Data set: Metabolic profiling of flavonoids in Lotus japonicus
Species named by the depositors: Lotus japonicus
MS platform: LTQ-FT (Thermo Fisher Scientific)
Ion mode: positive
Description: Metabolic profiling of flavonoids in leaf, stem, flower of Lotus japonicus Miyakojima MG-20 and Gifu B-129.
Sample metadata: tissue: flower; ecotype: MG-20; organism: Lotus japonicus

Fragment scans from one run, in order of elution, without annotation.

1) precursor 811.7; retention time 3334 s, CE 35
mz,intensity
308.3,2
438.0,6
665.9,5
666.6,6
680.1,42
681.1,10
722.7,11
723.6,3
728.2,5
736.6,100
737.4,15
738.1,6
787.9,11
788.6,10
792.8,2
793.4,4
794.1,3
801.8,8

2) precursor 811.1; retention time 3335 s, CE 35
mz,intensity
308.3,4
438.0,5
439.2,3
666.1,19
679.8,40
680.5,46
681.5,5
722.7,17
723.5,4
727.7,7
736.4,98
737.0,100
738.0,9
788.1,28
789.1,6
793.2,11
794.1,7
802.0,5

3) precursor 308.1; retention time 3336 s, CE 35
mz,intensity
175.0,9
180.1,5
202.0,32
203.1,3
204.0,3
208.1,10
209.1,10
216.0,3
238.0,4
244.0,97
245.1,24
246.1,11
265.9,64
266.9,13
268.0,4
280.0,100
281.1,11
282.1,9

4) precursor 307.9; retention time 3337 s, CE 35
mz,intensity
175.0,8
180.1,4
202.0,31
203.0,3
208.1,8
209.1,12
216.2,3
223.1,3
238.1,5
240.1,2
244.0,87
245.1,24
246.1,3
265.3,3
265.9,69
267.0,12
280.0,100
281.1,10

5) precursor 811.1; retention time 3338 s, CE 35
mz,intensity
308.2,3
438.1,5
456.3,2
538.3,2
666.2,11
679.8,24
680.6,27
722.4,7
723.0,7
727.8,6
736.7,100
737.5,20
780.4,1
788.1,16
789.2,4
793.2,5
793.9,4
801.7,6

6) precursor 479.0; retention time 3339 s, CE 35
mz,intensity
438.0,100
439.1,17
454.9,7
455.7,14
456.8,2

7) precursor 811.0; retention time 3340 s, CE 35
mz,intensity
308.3,5
438.1,9
439.3,3
666.2,19
680.1,66
681.0,17
722.5,22
723.5,7
727.7,7
736.4,100
737.0,100
738.2,8
788.1,31
789.1,10
793.2,11
794.0,5
794.9,4
801.9,8

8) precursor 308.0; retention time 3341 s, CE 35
mz,intensity
175.0,11
180.1,4
202.0,35
203.0,2
208.1,8
209.2,12
210.2,1
216.0,3
223.1,3
238.0,4
240.1,2
244.0,100
245.0,28
246.1,2
265.9,70
266.9,12
280.0,100
281.1,14

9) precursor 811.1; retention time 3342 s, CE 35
mz,intensity
438.1,10
456.4,4
666.1,16
667.0,4
680.1,67
681.0,14
722.7,17
723.6,5
727.7,8
728.6,7
736.4,96
737.0,100
738.0,9
788.1,29
788.9,6
793.0,12
793.8,5
801.6,12

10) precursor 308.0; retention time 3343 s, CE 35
mz,intensity
174.9,9
180.2,3
202.0,32
203.0,2
208.1,8
209.1,11
216.0,4
223.0,4
238.1,3
240.1,2
244.0,93
245.0,25
246.2,3
265.9,60
267.0,11
280.0,100
281.1,15
284.8,1

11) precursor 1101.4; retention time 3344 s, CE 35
mz,intensity
339.2,5
485.3,11
486.2,10
504.3,4
607.3,10
632.3,4
647.3,22
648.4,4
665.3,100
666.2,12
745.4,4
834.4,4
859.2,4
891.5,7
892.4,13
1043.4,37
1083.6,22
1084.6,7

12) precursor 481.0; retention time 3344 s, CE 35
mz,intensity
438.0,7
439.0,12
440.0,100
440.9,15
456.0,1
456.8,4
457.5,16
458.6,2
